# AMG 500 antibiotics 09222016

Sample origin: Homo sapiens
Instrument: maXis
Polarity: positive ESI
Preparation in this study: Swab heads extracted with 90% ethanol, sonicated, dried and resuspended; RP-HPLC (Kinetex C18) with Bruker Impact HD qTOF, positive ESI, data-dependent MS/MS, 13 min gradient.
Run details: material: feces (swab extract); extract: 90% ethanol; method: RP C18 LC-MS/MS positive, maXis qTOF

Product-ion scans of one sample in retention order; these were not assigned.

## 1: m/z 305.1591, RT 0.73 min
| m/z | intensidade |
| :--- | :--- |
| 305.1594 | 1000 |
| 263.9069 | 144 |
| 303.1388 | 83 |
| 265.9075 | 69 |
| 281.1873 | 61 |
| 215.9003 | 59 |
| 249.0921 | 54 |
| 156.9881 | 49 |
| 280.2950 | 48 |
| 208.8948 | 42 |

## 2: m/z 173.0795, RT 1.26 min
| m/z | intensidade |
| :--- | :--- |
| 173.0782 | 1000 |
| 84.9618 | 468 |
| 150.0166 | 318 |
| 149.9390 | 210 |
| 155.9712 | 169 |
| 144.9790 | 150 |
| 168.0048 | 142 |
| 102.9743 | 135 |
| 131.9331 | 112 |
| 167.9458 | 112 |

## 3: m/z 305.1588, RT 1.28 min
| m/z | intensidade |
| :--- | :--- |
| 305.1559 | 1000 |
| 263.9059 | 148 |
| 303.1437 | 134 |
| 241.9971 | 124 |
| 235.8926 | 117 |
| 109.0998 | 111 |
| 264.8847 | 111 |
| 86.0688 | 107 |
| 152.9615 | 107 |
| 289.9275 | 107 |

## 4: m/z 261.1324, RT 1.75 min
| m/z | intensidade |
| :--- | :--- |
| 261.1321 | 1000 |
| 123.1228 | 171 |
| 196.0533 | 168 |
| 96.0907 | 158 |
| 193.0852 | 155 |
| 246.8814 | 145 |
| 232.0902 | 122 |
| 259.2106 | 109 |
| 162.9784 | 102 |
| 201.8892 | 95 |

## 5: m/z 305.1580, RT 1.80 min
| m/z | intensidade |
| :--- | :--- |
| 305.1619 | 1000 |
| 303.1446 | 155 |
| 280.9122 | 86 |
| 177.0110 | 64 |
| 227.8891 | 62 |
| 168.1146 | 57 |
| 253.8678 | 57 |
| 167.9812 | 55 |
| 211.0621 | 55 |
| 264.9003 | 55 |

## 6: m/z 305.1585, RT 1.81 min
| m/z | intensidade |
| :--- | :--- |
| 305.1570 | 1000 |
| 171.0679 | 109 |
| 281.9145 | 101 |
| 258.8180 | 96 |
| 263.9153 | 96 |
| 135.1122 | 86 |
| 209.0544 | 78 |
| 257.9879 | 76 |
| 303.2392 | 76 |
| 264.9148 | 66 |

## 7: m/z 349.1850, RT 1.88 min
| m/z | intensidade |
| :--- | :--- |
| 349.1829 | 1000 |
| 228.2071 | 196 |
| 96.0867 | 147 |
| 318.8296 | 144 |
| 176.0052 | 141 |
| 79.0553 | 98 |
| 97.0006 | 98 |
| 187.0084 | 98 |
| 261.9301 | 83 |
| 212.9061 | 80 |

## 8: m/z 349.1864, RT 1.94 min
| m/z | intensidade |
| :--- | :--- |
| 349.1833 | 1000 |
| 347.1520 | 206 |
| 331.2124 | 148 |
| 228.2074 | 132 |
| 85.0801 | 125 |
| 289.8309 | 109 |
| 275.2629 | 103 |
| 264.8244 | 100 |
| 167.9410 | 96 |
| 140.1043 | 71 |

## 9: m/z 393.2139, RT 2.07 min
| m/z | intensidade |
| :--- | :--- |
| 393.2126 | 1000 |
| 347.1918 | 375 |
| 348.1973 | 278 |
| 365.2080 | 226 |
| 188.8662 | 153 |
| 123.1206 | 149 |
| 329.1873 | 142 |
| 335.1759 | 142 |
| 183.0025 | 139 |
| 167.1476 | 132 |

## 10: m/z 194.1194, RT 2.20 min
| m/z | intensidade |
| :--- | :--- |
| 194.1200 | 1000 |
| 135.0489 | 495 |
| 148.0047 | 138 |
| 138.1389 | 103 |
| 163.0268 | 103 |
| 125.9664 | 97 |
| 159.0555 | 38 |

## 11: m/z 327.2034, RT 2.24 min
| m/z | intensidade |
| :--- | :--- |
| 133.0867 | 1000 |
| 327.2067 | 522 |
| 89.0634 | 420 |
| 177.1127 | 235 |
| 325.2043 | 210 |
| 235.1530 | 196 |
| 285.2780 | 181 |
| 189.9961 | 177 |
| 204.9415 | 170 |
| 91.0568 | 149 |

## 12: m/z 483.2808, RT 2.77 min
| m/z | intensidade |
| :--- | :--- |
| 481.2625 | 1000 |
| 89.0615 | 986 |
| 133.0870 | 773 |
| 177.1138 | 432 |
| 166.0926 | 260 |
| 144.0789 | 242 |
| 243.1027 | 149 |
| 188.1073 | 136 |
| 107.0734 | 117 |
| 283.1769 | 117 |

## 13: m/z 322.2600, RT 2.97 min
| m/z | intensidade |
| :--- | :--- |
| 322.2600 | 1000 |
| 230.2148 | 242 |
| 132.1045 | 236 |
| 186.1870 | 189 |
| 148.0139 | 74 |
| 231.2297 | 62 |
| 91.0573 | 55 |
| 202.0946 | 55 |
| 318.3062 | 55 |
| 243.1171 | 49 |

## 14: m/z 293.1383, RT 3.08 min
| m/z | intensidade |
| :--- | :--- |
| 293.1374 | 1000 |
| 234.1193 | 173 |
| 151.1108 | 164 |
| 205.0391 | 136 |
| 142.0789 | 126 |
| 215.1802 | 126 |
| 277.0985 | 123 |
| 116.0746 | 120 |
| 194.9774 | 120 |
| 141.0759 | 117 |

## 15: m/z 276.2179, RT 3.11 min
| m/z | intensidade |
| :--- | :--- |
| 87.0459 | 1000 |
| 276.2163 | 636 |
| 88.0788 | 52 |
| 95.0864 | 42 |
| 180.8799 | 40 |
| 104.0731 | 35 |
| 274.0015 | 35 |
| 79.0552 | 32 |
| 170.1185 | 31 |
| 217.0212 | 31 |

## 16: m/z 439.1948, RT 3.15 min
| m/z | intensidade |
| :--- | :--- |
| 439.1901 | 1000 |
| 437.1769 | 498 |
| 379.1780 | 421 |
| 437.2338 | 335 |
| 377.1586 | 321 |
| 295.1610 | 153 |
| 119.0886 | 137 |
| 131.0844 | 137 |
| 317.1381 | 123 |
| 199.1283 | 121 |

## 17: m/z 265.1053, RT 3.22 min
| m/z | intensidade |
| :--- | :--- |
| 265.1057 | 1000 |
| 230.0340 | 99 |
| 84.0825 | 94 |
| 165.0759 | 90 |
| 105.0314 | 86 |
| 144.0679 | 64 |
| 182.9372 | 64 |
| 158.0650 | 60 |
| 241.0010 | 56 |
| 242.0535 | 56 |

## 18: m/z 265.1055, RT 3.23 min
| m/z | intensidade |
| :--- | :--- |
| 265.1036 | 1000 |
| 107.0842 | 102 |
| 179.0002 | 102 |
| 161.1308 | 93 |
| 119.0868 | 90 |
| 105.0318 | 82 |
| 175.0330 | 79 |
| 203.1864 | 73 |
| 111.1181 | 71 |
| 193.0850 | 71 |

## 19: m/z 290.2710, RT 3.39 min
| m/z | intensidade |
| :--- | :--- |
| 290.2679 | 1000 |
| 228.2342 | 342 |
| 88.0774 | 114 |
| 273.2648 | 61 |
| 145.0495 | 54 |
| 102.0984 | 48 |
| 153.1324 | 48 |
| 255.1861 | 48 |
| 252.2324 | 35 |
| 122.0989 | 33 |

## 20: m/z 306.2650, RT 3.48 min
| m/z | intensidade |
| :--- | :--- |
| 306.2637 | 1000 |
| 214.2157 | 214 |
| 258.2444 | 88 |
| 88.0775 | 62 |
| 132.1028 | 59 |
| 215.2186 | 41 |
| 162.1144 | 28 |
| 166.1078 | 24 |
| 247.1325 | 16 |
| 143.0884 | 15 |

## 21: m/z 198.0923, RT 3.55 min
| m/z | intensidade |
| :--- | :--- |
| 198.0889 | 1000 |
| 109.0660 | 139 |
| 115.0544 | 125 |
| 143.0844 | 108 |
| 180.0792 | 108 |
| 118.0655 | 101 |
| 128.0651 | 98 |
| 114.9733 | 84 |
| 130.0678 | 84 |
| 181.0638 | 84 |

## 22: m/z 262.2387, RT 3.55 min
| m/z | intensidade |
| :--- | :--- |
| 262.2362 | 1000 |
| 214.2188 | 476 |
| 88.0775 | 304 |
| 83.9167 | 232 |
| 93.0712 | 188 |
| 83.0672 | 160 |
| 198.1842 | 156 |
| 215.2157 | 140 |
| 175.1561 | 132 |
| 116.0683 | 116 |

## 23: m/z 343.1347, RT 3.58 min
| m/z | intensidade |
| :--- | :--- |
| 343.1313 | 1000 |
| 240.2345 | 309 |
| 135.1253 | 166 |
| 139.1144 | 162 |
| 326.7617 | 155 |
| 141.0533 | 151 |
| 231.1596 | 151 |
| 81.0366 | 133 |
| 106.0748 | 133 |
| 203.0673 | 130 |

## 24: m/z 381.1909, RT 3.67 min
| m/z | intensidade |
| :--- | :--- |
| 381.1856 | 1000 |
| 321.1698 | 427 |
| 121.0993 | 286 |
| 179.1456 | 228 |
| 84.0785 | 170 |
| 322.1682 | 159 |
| 261.1441 | 145 |
| 119.9574 | 123 |
| 239.1733 | 123 |
| 379.1859 | 123 |

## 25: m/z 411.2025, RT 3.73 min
| m/z | intensidade |
| :--- | :--- |
| 411.2021 | 1000 |
| 409.2199 | 732 |
| 351.1756 | 328 |
| 350.2061 | 174 |
| 93.0722 | 169 |
| 291.1588 | 103 |
| 349.1948 | 92 |
| 89.0622 | 82 |
| 277.0049 | 82 |
| 149.1362 | 72 |

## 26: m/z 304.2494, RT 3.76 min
| m/z | intensidade |
| :--- | :--- |
| 87.0447 | 1000 |
| 304.2472 | 566 |
| 81.0747 | 186 |
| 302.2775 | 160 |
| 145.1126 | 118 |
| 189.0573 | 100 |
| 198.2261 | 93 |
| 82.0771 | 84 |
| 257.2687 | 84 |
| 148.1015 | 74 |

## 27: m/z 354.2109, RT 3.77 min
| m/z | intensidade |
| :--- | :--- |
| 331.1922 | 1000 |
| 91.0558 | 395 |
| 332.1999 | 219 |
| 185.0294 | 146 |
| 227.2085 | 118 |
| 161.1361 | 115 |
| 313.1857 | 102 |
| 207.0935 | 95 |
| 119.0504 | 85 |
| 137.0073 | 83 |

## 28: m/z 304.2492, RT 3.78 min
| m/z | intensidade |
| :--- | :--- |
| 87.0468 | 1000 |
| 304.2484 | 496 |
| 302.2720 | 148 |
| 86.9946 | 105 |
| 141.0983 | 103 |
| 107.0890 | 90 |
| 245.1771 | 90 |
| 211.1886 | 88 |
| 81.0707 | 83 |
| 123.1205 | 73 |

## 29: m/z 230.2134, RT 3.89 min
| m/z | intensidade |
| :--- | :--- |
| 230.2127 | 1000 |
| 202.2172 | 357 |
| 212.2010 | 138 |
| 213.2045 | 30 |
| 85.1037 | 25 |
| 185.2166 | 24 |
| 203.2196 | 12 |
| 208.8626 | 12 |
| 215.0574 | 11 |
| 183.9502 | 8 |

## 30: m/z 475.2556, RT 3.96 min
| m/z | intensidade |
| :--- | :--- |
| 175.1498 | 1000 |
| 133.1008 | 150 |
| 176.1541 | 131 |
| 119.0886 | 118 |
| 147.1178 | 72 |
| 415.2370 | 52 |
| 81.0725 | 47 |
| 107.0890 | 41 |
| 121.1014 | 39 |
| 235.1743 | 29 |

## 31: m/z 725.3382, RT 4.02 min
| m/z | intensidade |
| :--- | :--- |
| 725.3356 | 1000 |
| 485.2625 | 172 |
| 89.0615 | 167 |
| 665.3060 | 148 |
| 225.1719 | 139 |
| 119.0879 | 130 |
| 605.2906 | 130 |
| 365.2053 | 121 |
| 723.3376 | 116 |
| 141.0726 | 113 |

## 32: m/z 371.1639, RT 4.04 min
| m/z | intensidade |
| :--- | :--- |
| 371.1656 | 1000 |
| 346.2153 | 333 |
| 171.0118 | 177 |
| 147.0659 | 142 |
| 191.1366 | 133 |
| 251.2040 | 133 |
| 369.2668 | 133 |
| 252.2308 | 130 |
| 292.1758 | 130 |
| 101.0619 | 125 |

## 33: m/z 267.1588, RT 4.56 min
| m/z | intensidade |
| :--- | :--- |
| 267.1573 | 1000 |
| 98.9873 | 274 |
| 92.0623 | 137 |
| 95.0886 | 94 |
| 154.1035 | 94 |
| 260.8892 | 66 |
| 116.9990 | 63 |
| 263.0743 | 53 |
| 238.1494 | 51 |

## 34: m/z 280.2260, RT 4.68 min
| m/z | intensidade |
| :--- | :--- |
| 280.2300 | 1000 |
| 154.9380 | 161 |
| 156.0915 | 141 |
| 221.1152 | 141 |
| 151.1444 | 132 |
| 133.1020 | 127 |
| 95.0889 | 122 |
| 141.0899 | 83 |
| 186.2029 | 54 |

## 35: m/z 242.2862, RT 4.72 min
| m/z | intensidade |
| :--- | :--- |
| 242.2847 | 1000 |
| 199.0965 | 116 |
| 85.1010 | 90 |
| 95.0506 | 90 |
| 213.1386 | 90 |
| 83.0869 | 83 |
| 239.1537 | 83 |
| 113.0968 | 80 |
| 168.0285 | 75 |
| 87.0432 | 68 |

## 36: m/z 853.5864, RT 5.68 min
| m/z | intensidade |
| :--- | :--- |
| 853.5872 | 1000 |
| 849.6363 | 21 |
| 89.0604 | 14 |
| 133.0869 | 12 |
| 850.6262 | 11 |
| 851.4432 | 8 |
| 833.6109 | 6 |
| 832.6101 | 5 |

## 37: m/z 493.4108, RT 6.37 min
| m/z | intensidade |
| :--- | :--- |
| 283.2645 | 1000 |
| 284.2668 | 150 |
| 89.0616 | 140 |
| 133.0871 | 92 |
| 85.1021 | 36 |
| 177.1164 | 27 |
| 477.3811 | 24 |
| 285.2700 | 22 |
| 83.0869 | 21 |
| 239.1479 | 18 |

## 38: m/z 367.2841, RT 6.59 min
| m/z | intensidade |
| :--- | :--- |
| 367.2810 | 1000 |
| 365.3346 | 90 |
| 296.3308 | 69 |
| 297.3339 | 69 |
| 170.1545 | 42 |
| 175.1563 | 35 |
| 114.0653 | 34 |
| 117.0916 | 27 |
| 131.0857 | 26 |
| 298.0065 | 25 |

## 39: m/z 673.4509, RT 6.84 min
| m/z | intensidade |
| :--- | :--- |
| 673.4495 | 1000 |
| 615.4427 | 89 |
| 311.2985 | 58 |
| 363.1653 | 54 |
| 616.4534 | 51 |
| 407.1956 | 34 |
| 283.2614 | 24 |
| 349.1840 | 16 |
| 389.1808 | 15 |
| 119.0894 | 14 |

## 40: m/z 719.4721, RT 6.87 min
| m/z | intensidade |
| :--- | :--- |
| 311.2956 | 1000 |
| 719.4733 | 942 |
| 717.4805 | 269 |
| 577.5189 | 68 |
| 89.0617 | 57 |
| 133.0874 | 50 |
| 312.2957 | 39 |
| 87.0450 | 31 |
| 184.0757 | 30 |
| 129.0712 | 21 |

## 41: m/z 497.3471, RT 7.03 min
| m/z | intensidade |
| :--- | :--- |
| 497.3469 | 1000 |
| 311.2944 | 100 |
| 98.9868 | 28 |
| 133.0871 | 25 |
| 83.0859 | 22 |
| 268.1816 | 14 |
| 231.0879 | 13 |
| 315.3082 | 13 |
| 408.3250 | 13 |
| 207.2068 | 12 |

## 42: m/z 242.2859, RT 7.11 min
| m/z | intensidade |
| :--- | :--- |
| 242.2835 | 1000 |
| 200.1335 | 57 |

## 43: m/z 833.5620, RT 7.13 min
| m/z | intensidade |
| :--- | :--- |
| 833.5603 | 1000 |
| 311.2949 | 296 |
| 829.5679 | 163 |
| 312.2984 | 150 |
| 830.5836 | 76 |
| 831.5580 | 61 |
| 117.0930 | 46 |
| 193.0522 | 36 |
| 149.0242 | 34 |
| 175.1390 | 31 |

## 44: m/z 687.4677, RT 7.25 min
| m/z | intensidade |
| :--- | :--- |
| 687.4669 | 1000 |
| 684.5648 | 24 |
| 311.2958 | 22 |
| 89.0599 | 19 |
| 312.2967 | 19 |
| 685.4895 | 14 |
| 684.5195 | 13 |
| 177.1133 | 11 |
| 313.3032 | 10 |
| 667.5320 | 9 |

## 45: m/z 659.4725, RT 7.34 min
| m/z | intensidade |
| :--- | :--- |
| 657.4565 | 1000 |
| 659.4695 | 698 |
| 311.2989 | 17 |
| 81.0716 | 13 |
| 312.2972 | 12 |
| 373.1806 | 12 |
| 86.0631 | 11 |
| 657.6021 | 11 |
| 146.1121 | 11 |

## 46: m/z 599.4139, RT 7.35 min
| m/z | intensidade |
| :--- | :--- |
| 599.4144 | 1000 |
| 579.4865 | 20 |
| 597.5164 | 15 |
| 133.0861 | 13 |
| 89.0621 | 13 |
| 87.0434 | 11 |
| 596.5385 | 10 |
| 596.4194 | 9 |
| 115.0891 | 9 |
| 312.2978 | 8 |

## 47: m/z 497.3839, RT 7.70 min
| m/z | intensidade |
| :--- | :--- |
| 497.3814 | 1000 |
| 98.9862 | 305 |
| 116.9969 | 50 |
| 97.1013 | 43 |
| 312.2977 | 32 |
| 313.3056 | 30 |
| 267.1737 | 26 |
| 133.0848 | 24 |
| 99.1187 | 21 |
| 283.2590 | 21 |

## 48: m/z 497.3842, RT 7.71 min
| m/z | intensidade |
| :--- | :--- |
| 98.9857 | 1000 |
| 497.3868 | 553 |
| 457.3416 | 68 |
| 267.1738 | 57 |
| 116.9950 | 56 |
| 283.2666 | 36 |
| 458.3402 | 36 |
| 435.3605 | 33 |
| 494.4333 | 29 |
| 111.1181 | 26 |

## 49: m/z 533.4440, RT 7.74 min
| m/z | intensidade |
| :--- | :--- |
| 339.3289 | 1000 |
| 340.3312 | 164 |
| 311.2969 | 102 |
| 133.0895 | 51 |
| 165.0925 | 37 |
| 95.0863 | 31 |
| 83.0867 | 28 |
| 118.0980 | 19 |
| 319.3186 | 16 |
| 531.5477 | 16 |

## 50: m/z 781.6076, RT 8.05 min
| m/z | intensidade |
| :--- | :--- |
| 367.3593 | 1000 |
| 368.3629 | 205 |
| 89.0612 | 124 |
| 133.0893 | 60 |
| 779.6288 | 46 |
| 311.2973 | 41 |
| 117.0920 | 40 |
| 369.3642 | 37 |
| 344.3086 | 32 |
| 299.2937 | 31 |

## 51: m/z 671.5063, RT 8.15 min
| m/z | intensidade |
| :--- | :--- |
| 671.5090 | 1000 |
| 669.4890 | 206 |
| 283.2644 | 42 |
| 331.1842 | 25 |
| 109.1004 | 19 |
| 187.1499 | 17 |
| 311.2974 | 17 |
| 309.2749 | 15 |
| 481.3791 | 14 |
| 657.6732 | 14 |

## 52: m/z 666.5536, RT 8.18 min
| m/z | intensidade |
| :--- | :--- |
| 367.3589 | 1000 |
| 368.3617 | 291 |
| 663.4767 | 116 |
| 133.0891 | 98 |
| 666.5583 | 69 |
| 98.9817 | 58 |
| 649.5302 | 58 |
| 283.2639 | 52 |
| 369.3658 | 48 |
| 279.2304 | 46 |

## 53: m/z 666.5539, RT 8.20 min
| m/z | intensidade |
| :--- | :--- |
| 367.3572 | 1000 |
| 368.3615 | 154 |
| 89.0612 | 98 |
| 663.4890 | 86 |
| 649.5223 | 74 |
| 666.5480 | 69 |
| 311.2963 | 52 |
| 133.0861 | 47 |
| 664.4784 | 35 |
| 309.2811 | 33 |

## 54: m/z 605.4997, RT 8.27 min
| m/z | intensidade |
| :--- | :--- |
| 367.3572 | 1000 |
| 368.3596 | 282 |
| 98.9861 | 106 |
| 89.0611 | 70 |
| 369.3693 | 38 |
| 283.2652 | 27 |
| 177.1181 | 27 |
| 171.1406 | 26 |
| 85.1042 | 25 |
| 83.0887 | 23 |

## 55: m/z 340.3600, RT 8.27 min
| m/z | intensidade |
| :--- | :--- |
| 340.3590 | 1000 |
| 338.3416 | 104 |
| 128.1100 | 96 |
| 102.0869 | 56 |
| 109.0992 | 56 |
| 88.0791 | 48 |
| 153.1682 | 48 |
| 156.1385 | 47 |
| 236.2457 | 47 |
| 303.3047 | 47 |

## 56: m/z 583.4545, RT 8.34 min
| m/z | intensidade |
| :--- | :--- |
| 583.4547 | 1000 |
| 81.0716 | 109 |
| 311.2874 | 86 |
| 581.4681 | 63 |
| 97.0677 | 61 |
| 327.2150 | 52 |
| 90.0429 | 50 |
| 122.0662 | 48 |
| 567.4449 | 48 |
| 331.3367 | 47 |

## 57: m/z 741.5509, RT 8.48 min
| m/z | intensidade |
| :--- | :--- |
| 741.5499 | 1000 |
| 283.2663 | 418 |
| 738.5918 | 389 |
| 737.5959 | 302 |
| 309.2816 | 222 |
| 739.5984 | 120 |
| 310.2842 | 60 |
| 133.0874 | 45 |
| 284.2706 | 44 |
| 311.2950 | 40 |

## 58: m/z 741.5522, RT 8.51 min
| m/z | intensidade |
| :--- | :--- |
| 741.5501 | 1000 |
| 283.2649 | 463 |
| 737.5957 | 319 |
| 738.5997 | 290 |
| 309.2794 | 204 |
| 284.2677 | 123 |
| 739.5955 | 112 |
| 117.0932 | 89 |
| 310.2844 | 80 |
| 87.0470 | 63 |

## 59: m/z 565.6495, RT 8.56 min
| m/z | intensidade |
| :--- | :--- |
| 282.3211 | 1000 |
| 310.3545 | 932 |
| 565.6437 | 727 |
| 299.3510 | 303 |
| 283.3223 | 242 |
| 309.3704 | 233 |
| 327.3823 | 198 |
| 281.3345 | 196 |
| 311.3528 | 147 |
| 300.3534 | 89 |

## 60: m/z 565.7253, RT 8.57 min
| m/z | intensidade |
| :--- | :--- |
| 565.7259 | 1000 |
| 280.3235 | 94 |
| 156.8749 | 82 |
| 563.6052 | 74 |
| 79.0787 | 69 |
| 97.1040 | 65 |
| 107.1215 | 65 |
| 284.3535 | 65 |
| 400.4360 | 65 |
| 125.1685 | 63 |

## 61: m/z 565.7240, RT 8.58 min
| m/z | intensidade |
| :--- | :--- |
| 565.7225 | 1000 |
| 135.1544 | 114 |
| 562.5828 | 107 |
| 165.1411 | 99 |
| 166.1622 | 88 |
| 367.4107 | 88 |
| 548.7083 | 77 |
| 174.1801 | 72 |
| 563.7074 | 72 |
| 153.1683 | 70 |

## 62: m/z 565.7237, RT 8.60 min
| m/z | intensidade |
| :--- | :--- |
| 565.7264 | 1000 |
| 119.1217 | 82 |
| 205.2175 | 69 |
| 265.3331 | 60 |
| 306.3481 | 60 |
| 177.2209 | 58 |
| 117.1227 | 54 |
| 209.2474 | 54 |
| 97.0923 | 53 |
| 181.2165 | 53 |

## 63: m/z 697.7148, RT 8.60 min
| m/z | intensidade |
| :--- | :--- |
| 697.7195 | 1000 |
| 283.3489 | 135 |
| 311.3828 | 112 |
| 695.7520 | 73 |
| 111.1488 | 71 |
| 309.3649 | 60 |
| 135.1529 | 54 |
| 87.0713 | 47 |
| 97.1336 | 46 |
| 136.1141 | 44 |

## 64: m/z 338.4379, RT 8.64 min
| m/z | intensidade |
| :--- | :--- |
| 83.1107 | 1000 |
| 111.1496 | 853 |
| 198.2336 | 820 |
| 303.3146 | 705 |
| 176.1962 | 656 |
| 98.1241 | 623 |
| 81.0928 | 606 |
| 136.1568 | 541 |
| 123.1522 | 508 |
| 95.1157 | 459 |

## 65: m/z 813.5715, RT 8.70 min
| m/z | intensidade |
| :--- | :--- |
| 535.2728 | 1000 |
| 813.5714 | 629 |
| 536.2758 | 417 |
| 447.2190 | 281 |
| 117.0918 | 278 |
| 311.2975 | 257 |
| 534.2631 | 236 |
| 283.2649 | 198 |
| 507.2816 | 175 |
| 435.2549 | 170 |

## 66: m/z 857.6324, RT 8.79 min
| m/z | intensidade |
| :--- | :--- |
| 311.2954 | 1000 |
| 857.6299 | 365 |
| 312.2996 | 176 |
| 283.2639 | 42 |
| 313.3013 | 21 |
| 853.6768 | 19 |
| 309.2767 | 16 |
| 199.1693 | 15 |
| 284.2685 | 13 |
| 443.3662 | 13 |

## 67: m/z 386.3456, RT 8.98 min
| m/z | intensidade |
| :--- | :--- |
| 386.3444 | 1000 |
| 370.3118 | 161 |
| 371.3108 | 89 |
| 230.1538 | 62 |
| 354.2791 | 35 |
| 216.1496 | 34 |
| 338.3403 | 32 |
| 148.1272 | 31 |
| 114.0926 | 30 |
| 174.0962 | 28 |

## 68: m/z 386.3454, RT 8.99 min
| m/z | intensidade |
| :--- | :--- |
| 386.3452 | 1000 |
| 370.3103 | 270 |
| 371.3141 | 114 |
| 230.1501 | 42 |
| 242.1552 | 39 |
| 215.1340 | 37 |
| 226.1274 | 34 |
| 354.2952 | 32 |
| 109.0642 | 29 |
| 311.0606 | 29 |

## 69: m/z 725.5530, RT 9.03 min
| m/z | intensidade |
| :--- | :--- |
| 725.5563 | 1000 |
| 311.2947 | 230 |
| 309.2775 | 207 |
| 310.2878 | 49 |
| 170.1178 | 42 |
| 312.3014 | 42 |
| 175.1347 | 28 |
| 438.3052 | 19 |
| 227.1952 | 16 |
| 133.0889 | 16 |

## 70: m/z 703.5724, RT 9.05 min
| m/z | intensidade |
| :--- | :--- |
| 227.2005 | 1000 |
| 283.2646 | 698 |
| 199.1700 | 635 |
| 255.2338 | 490 |
| 311.2973 | 437 |
| 312.3030 | 171 |
| 284.2701 | 159 |
| 228.2053 | 151 |
| 256.2417 | 109 |
| 184.0718 | 102 |

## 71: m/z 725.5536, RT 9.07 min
| m/z | intensidade |
| :--- | :--- |
| 725.5536 | 1000 |
| 311.2961 | 245 |
| 309.2796 | 149 |
| 312.2964 | 49 |
| 310.2822 | 45 |
| 283.2608 | 31 |
| 313.3015 | 19 |
| 89.0606 | 18 |
| 95.0884 | 17 |
| 137.1152 | 17 |

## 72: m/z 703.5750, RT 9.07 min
| m/z | intensidade |
| :--- | :--- |
| 311.2962 | 1000 |
| 199.1686 | 921 |
| 283.2650 | 613 |
| 227.2017 | 604 |
| 200.1735 | 226 |
| 312.3037 | 185 |
| 228.2057 | 154 |
| 184.0746 | 130 |
| 701.4836 | 111 |
| 255.2303 | 107 |

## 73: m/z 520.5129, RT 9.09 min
| m/z | intensidade |
| :--- | :--- |
| 264.2694 | 1000 |
| 520.5103 | 254 |
| 265.2733 | 249 |
| 282.2803 | 177 |
| 98.9851 | 80 |
| 252.2677 | 79 |
| 283.2654 | 77 |
| 247.2412 | 45 |
| 284.2692 | 44 |
| 253.2696 | 41 |

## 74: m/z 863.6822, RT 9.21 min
| m/z | intensidade |
| :--- | :--- |
| 255.2327 | 1000 |
| 283.2640 | 986 |
| 311.2961 | 303 |
| 227.2020 | 220 |
| 284.2691 | 204 |
| 256.2359 | 159 |
| 312.2987 | 60 |
| 285.2687 | 28 |
| 228.2026 | 23 |
| 387.3060 | 15 |

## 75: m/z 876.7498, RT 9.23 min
| m/z | intensidade |
| :--- | :--- |
| 311.2963 | 1000 |
| 876.7493 | 876 |
| 283.2643 | 784 |
| 255.2318 | 260 |
| 325.2745 | 218 |
| 312.2986 | 191 |
| 284.2683 | 115 |
| 309.2799 | 104 |
| 256.2401 | 83 |
| 227.1980 | 78 |

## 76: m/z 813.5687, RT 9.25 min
| m/z | intensidade |
| :--- | :--- |
| 535.2703 | 1000 |
| 813.5695 | 804 |
| 447.2195 | 421 |
| 536.2723 | 351 |
| 435.2533 | 225 |
| 534.2594 | 215 |
| 311.2929 | 170 |
| 434.2510 | 138 |
| 810.6546 | 111 |
| 448.2245 | 110 |

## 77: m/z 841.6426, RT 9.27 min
| m/z | intensidade |
| :--- | :--- |
| 841.6399 | 1000 |
| 283.2639 | 68 |
| 837.6838 | 53 |
| 838.6889 | 45 |
| 255.2325 | 37 |
| 256.2395 | 23 |
| 284.2687 | 22 |
| 839.6741 | 20 |
| 585.3986 | 11 |
| 311.2978 | 9 |

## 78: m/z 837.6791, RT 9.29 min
| m/z | intensidade |
| :--- | :--- |
| 283.2650 | 1000 |
| 255.2327 | 669 |
| 837.6846 | 404 |
| 284.2689 | 361 |
| 311.2975 | 271 |
| 312.3000 | 226 |
| 313.3017 | 145 |
| 285.2734 | 114 |
| 256.2368 | 81 |
| 227.2018 | 79 |

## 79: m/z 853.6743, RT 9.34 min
| m/z | intensidade |
| :--- | :--- |
| 853.6738 | 1000 |
| 311.2973 | 39 |
| 851.6653 | 31 |
| 283.2635 | 24 |
| 284.2671 | 24 |
| 312.3067 | 11 |
| 849.7122 | 8 |
| 117.0971 | 8 |
| 850.7090 | 7 |
| 597.4304 | 6 |

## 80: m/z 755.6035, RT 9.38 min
| m/z | intensidade |
| :--- | :--- |
| 755.6030 | 1000 |
| 753.5764 | 86 |
| 283.2725 | 68 |
| 752.6305 | 40 |
| 107.0874 | 39 |
| 215.1862 | 38 |
| 748.5328 | 37 |
| 189.1637 | 32 |
| 190.0953 | 32 |
| 752.5814 | 30 |

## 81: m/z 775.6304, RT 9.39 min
| m/z | intensidade |
| :--- | :--- |
| 255.2331 | 1000 |
| 283.2654 | 965 |
| 284.2681 | 175 |
| 311.2958 | 162 |
| 227.2035 | 142 |
| 256.2363 | 130 |
| 312.2999 | 64 |
| 416.3450 | 28 |
| 228.2041 | 22 |
| 86.1039 | 17 |

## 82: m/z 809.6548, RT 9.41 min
| m/z | intensidade |
| :--- | :--- |
| 809.6513 | 1000 |
| 311.2980 | 86 |
| 807.6362 | 58 |
| 807.5312 | 24 |
| 447.2257 | 23 |
| 216.1159 | 21 |
| 419.2181 | 21 |
| 535.2852 | 20 |
| 525.3780 | 17 |
| 264.2704 | 17 |

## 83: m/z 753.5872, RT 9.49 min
| m/z | intensidade |
| :--- | :--- |
| 753.5878 | 1000 |
| 149.1332 | 17 |
| 143.0935 | 10 |
| 743.5949 | 10 |
| 263.7924 | 9 |
| 750.6254 | 9 |
| 95.0851 | 9 |
| 749.6537 | 9 |
| 394.3095 | 9 |
| 525.3661 | 9 |

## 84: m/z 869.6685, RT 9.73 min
| m/z | intensidade |
| :--- | :--- |
| 869.6727 | 1000 |
| 283.2636 | 29 |
| 284.2672 | 20 |
| 865.7284 | 18 |
| 867.7343 | 13 |
| 641.4664 | 11 |
| 866.7203 | 9 |
| 521.3541 | 7 |
| 166.1078 | 7 |
| 285.2770 | 6 |

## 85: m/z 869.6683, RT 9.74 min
| m/z | intensidade |
| :--- | :--- |
| 869.6712 | 1000 |
| 283.2642 | 38 |
| 284.2682 | 27 |
| 865.7183 | 24 |
| 867.6960 | 20 |
| 866.7198 | 18 |
| 311.2944 | 12 |
| 613.4297 | 12 |
| 867.6097 | 8 |
| 256.2325 | 7 |

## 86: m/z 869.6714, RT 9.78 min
| m/z | intensidade |
| :--- | :--- |
| 869.6669 | 1000 |
| 283.2619 | 63 |
| 284.2700 | 35 |
| 865.7226 | 24 |
| 867.6960 | 18 |
| 866.7205 | 17 |
| 867.5847 | 15 |
| 697.3355 | 11 |
| 119.0896 | 10 |
| 744.5447 | 10 |

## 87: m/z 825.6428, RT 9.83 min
| m/z | intensidade |
| :--- | :--- |
| 825.6436 | 1000 |
| 283.2731 | 18 |
| 821.6894 | 12 |
| 284.2662 | 9 |
| 285.2762 | 9 |
| 571.4077 | 9 |
| 600.4483 | 9 |
| 740.1337 | 8 |
| 325.2810 | 8 |
| 724.9634 | 8 |

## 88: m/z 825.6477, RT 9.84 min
| m/z | intensidade |
| :--- | :--- |
| 825.6453 | 1000 |
| 283.2641 | 31 |
| 285.2706 | 21 |
| 284.2697 | 14 |
| 821.6936 | 11 |
| 823.6689 | 9 |
| 312.2980 | 7 |
| 569.4062 | 7 |
| 358.2520 | 7 |
| 823.8826 | 6 |

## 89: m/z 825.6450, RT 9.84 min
| m/z | intensidade |
| :--- | :--- |
| 825.6450 | 1000 |
| 283.2648 | 28 |
| 284.2690 | 16 |
| 311.3005 | 14 |
| 821.6953 | 11 |
| 569.4146 | 8 |
| 311.1897 | 6 |
| 822.6854 | 6 |
| 823.6700 | 5 |
| 822.3144 | 5 |

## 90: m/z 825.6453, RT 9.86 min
| m/z | intensidade |
| :--- | :--- |
| 825.6456 | 1000 |
| 283.2669 | 32 |
| 284.2666 | 13 |
| 821.6990 | 9 |
| 569.4055 | 7 |

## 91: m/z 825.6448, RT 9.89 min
| m/z | intensidade |
| :--- | :--- |
| 825.6447 | 1000 |
| 283.2665 | 31 |
| 284.2682 | 19 |
| 821.6822 | 10 |
| 255.2314 | 5 |

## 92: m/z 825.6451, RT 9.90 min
| m/z | intensidade |
| :--- | :--- |
| 825.6454 | 1000 |
| 284.2709 | 17 |
| 283.2666 | 17 |
| 255.2332 | 15 |
| 821.6986 | 13 |
| 311.2895 | 10 |
| 822.7069 | 9 |
| 823.6660 | 8 |
| 310.2992 | 5 |
| 822.6595 | 5 |

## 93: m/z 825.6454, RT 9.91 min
| m/z | intensidade |
| :--- | :--- |
| 825.6451 | 1000 |
| 284.2691 | 18 |
| 283.2650 | 15 |
| 311.2932 | 8 |
| 821.6868 | 8 |
| 255.2320 | 7 |
| 823.6695 | 6 |

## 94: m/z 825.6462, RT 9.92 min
| m/z | intensidade |
| :--- | :--- |
| 825.6443 | 1000 |
| 283.2631 | 19 |
| 284.2664 | 13 |
| 311.2865 | 11 |
| 569.4109 | 11 |
| 821.7002 | 10 |
| 823.6874 | 10 |
| 823.6463 | 10 |
| 312.2904 | 7 |

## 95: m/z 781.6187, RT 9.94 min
| m/z | intensidade |
| :--- | :--- |
| 781.6179 | 1000 |
| 283.2634 | 23 |
| 284.2709 | 15 |
| 184.0774 | 12 |
| 525.3903 | 11 |
| 779.5293 | 10 |
| 778.6848 | 10 |
| 312.3023 | 9 |
| 311.0220 | 7 |
| 311.3050 | 7 |

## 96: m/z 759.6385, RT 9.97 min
| m/z | intensidade |
| :--- | :--- |
| 283.2644 | 1000 |
| 311.2959 | 159 |
| 284.2683 | 148 |
| 255.2324 | 120 |
| 312.3009 | 22 |
| 256.2376 | 19 |
| 285.2780 | 18 |
| 117.0892 | 11 |

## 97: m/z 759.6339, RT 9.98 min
| m/z | intensidade |
| :--- | :--- |
| 283.2644 | 1000 |
| 284.2681 | 176 |
| 255.2337 | 151 |
| 311.2948 | 131 |
| 312.2982 | 36 |
| 285.2709 | 21 |
| 256.2382 | 21 |

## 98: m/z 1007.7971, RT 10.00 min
| m/z | intensidade |
| :--- | :--- |
| 311.2952 | 1000 |
| 283.2639 | 973 |
| 312.2989 | 192 |
| 284.2670 | 179 |
| 313.3015 | 29 |
| 415.3404 | 20 |
| 285.2668 | 16 |
| 443.3719 | 16 |
| 327.2884 | 14 |

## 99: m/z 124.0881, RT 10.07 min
| m/z | intensidade |
| :--- | :--- |
| 124.0892 | 1000 |
| 123.0935 | 371 |
| 123.9714 | 36 |

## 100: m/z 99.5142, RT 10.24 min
| m/z | intensidade |
| :--- | :--- |
| 97.0108 | 1000 |
| 88.0087 | 112 |
| 98.0079 | 107 |
| 89.0040 | 42 |
| 92.9493 | 37 |

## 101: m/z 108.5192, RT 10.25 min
| m/z | intensidade |
| :--- | :--- |
| 98.0160 | 1000 |
| 97.0103 | 670 |
| 87.0068 | 660 |
| 86.9905 | 505 |
| 106.0168 | 447 |
| 88.0038 | 417 |
| 96.0149 | 252 |

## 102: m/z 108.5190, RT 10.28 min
| m/z | intensidade |
| :--- | :--- |
| 87.0080 | 1000 |
| 86.0083 | 751 |
| 96.0107 | 690 |
| 86.1060 | 244 |
| 95.0116 | 216 |
| 106.0151 | 211 |
| 98.0097 | 188 |
| 88.9552 | 183 |
| 86.0267 | 174 |
| 95.0281 | 155 |

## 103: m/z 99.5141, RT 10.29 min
| m/z | intensidade |
| :--- | :--- |
| 97.0112 | 1000 |
| 96.0109 | 959 |
| 87.0059 | 765 |
| 88.0065 | 205 |
| 79.0011 | 67 |
| 98.0097 | 48 |
| 90.9471 | 26 |
| 92.9502 | 24 |
| 78.0006 | 20 |
| 87.0894 | 18 |

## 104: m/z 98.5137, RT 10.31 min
| m/z | intensidade |
| :--- | :--- |
| 87.0056 | 1000 |
| 96.0113 | 826 |
| 97.0110 | 345 |
| 88.0064 | 208 |
| 95.0137 | 107 |
| 86.0081 | 79 |
| 79.0031 | 47 |
| 89.9488 | 34 |
| 87.0825 | 31 |
| 95.1074 | 28 |

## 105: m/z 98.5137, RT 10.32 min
| m/z | intensidade |
| :--- | :--- |
| 87.0062 | 1000 |
| 96.0112 | 639 |
| 97.0112 | 385 |
| 95.0135 | 91 |
| 86.0071 | 55 |
| 95.0315 | 44 |
| 85.0095 | 42 |
| 74.9539 | 31 |
| 89.9542 | 30 |
| 88.9550 | 27 |

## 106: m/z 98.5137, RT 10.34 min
| m/z | intensidade |
| :--- | :--- |
| 87.0046 | 1000 |
| 96.0101 | 853 |
| 97.0126 | 238 |
| 90.9502 | 188 |
| 95.0112 | 162 |
| 92.0996 | 150 |
| 88.0097 | 116 |

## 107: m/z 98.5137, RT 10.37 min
| m/z | intensidade |
| :--- | :--- |
| 96.0117 | 1000 |
| 87.0065 | 599 |
| 78.0001 | 231 |
| 88.0289 | 136 |
| 95.0123 | 92 |
| 86.0081 | 42 |

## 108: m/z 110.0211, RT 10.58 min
| m/z | intensidade |
| :--- | :--- |
| 87.0053 | 1000 |
| 105.0172 | 142 |
| 96.0119 | 116 |
| 99.9492 | 109 |

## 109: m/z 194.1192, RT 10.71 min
| m/z | intensidade |
| :--- | :--- |
| 194.1188 | 1000 |
| 135.0473 | 345 |
| 107.0551 | 213 |
| 115.9796 | 132 |
| 148.9793 | 119 |
| 169.9287 | 102 |

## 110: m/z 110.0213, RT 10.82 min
| m/z | intensidade |
| :--- | :--- |
| 96.0102 | 1000 |
| 87.0062 | 516 |
| 95.0109 | 224 |
| 77.0038 | 88 |
| 99.0132 | 79 |
| 99.9491 | 64 |
| 101.9498 | 32 |

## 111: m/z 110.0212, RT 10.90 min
| m/z | intensidade |
| :--- | :--- |
| 87.0062 | 1000 |
| 96.0103 | 426 |
| 86.0099 | 95 |
| 105.0170 | 95 |

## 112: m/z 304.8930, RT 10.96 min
| m/z | intensidade |
| :--- | :--- |
| 226.8955 | 1000 |
| 253.8839 | 773 |
| 180.8871 | 516 |
| 303.1441 | 375 |
| 280.8665 | 359 |
| 213.8827 | 348 |
| 281.9128 | 328 |
| 271.8931 | 312 |
| 281.8692 | 309 |
| 198.8969 | 305 |

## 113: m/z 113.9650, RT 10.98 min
| m/z | intensidade |
| :--- | :--- |
| 90.9491 | 1000 |
| 113.9636 | 751 |
| 108.9611 | 434 |
| 99.0071 | 222 |
| 100.9443 | 127 |

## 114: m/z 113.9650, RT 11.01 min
| m/z | intensidade |
| :--- | :--- |
| 90.9489 | 1000 |
| 113.9656 | 520 |
| 108.9611 | 162 |
| 100.9443 | 140 |
| 108.0137 | 110 |

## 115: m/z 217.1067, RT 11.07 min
| m/z | intensidade |
| :--- | :--- |
| 217.1046 | 1000 |
| 131.9763 | 183 |
| 90.9510 | 179 |
| 190.9508 | 179 |
| 129.9757 | 170 |
| 174.9515 | 148 |
| 193.9887 | 144 |
| 178.9922 | 127 |
| 151.9391 | 114 |
| 176.9862 | 114 |

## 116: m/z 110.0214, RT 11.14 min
| m/z | intensidade |
| :--- | :--- |
| 96.0106 | 1000 |
| 87.0053 | 618 |
| 97.8865 | 170 |
| 98.0159 | 129 |
| 86.0119 | 126 |
| 76.8810 | 75 |
| 104.9109 | 60 |

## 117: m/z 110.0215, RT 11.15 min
| m/z | intensidade |
| :--- | :--- |
| 87.0061 | 1000 |
| 96.0106 | 508 |
| 95.0152 | 234 |
| 97.0074 | 63 |
| 104.0185 | 63 |
| 77.9969 | 26 |

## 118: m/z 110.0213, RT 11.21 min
| m/z | intensidade |
| :--- | :--- |
| 87.0060 | 1000 |
| 96.0108 | 804 |
| 95.0150 | 257 |
| 105.0178 | 205 |
| 78.0002 | 165 |
| 100.9444 | 74 |
| 107.0203 | 68 |
| 106.9616 | 61 |
| 86.0081 | 59 |
| 85.9861 | 46 |
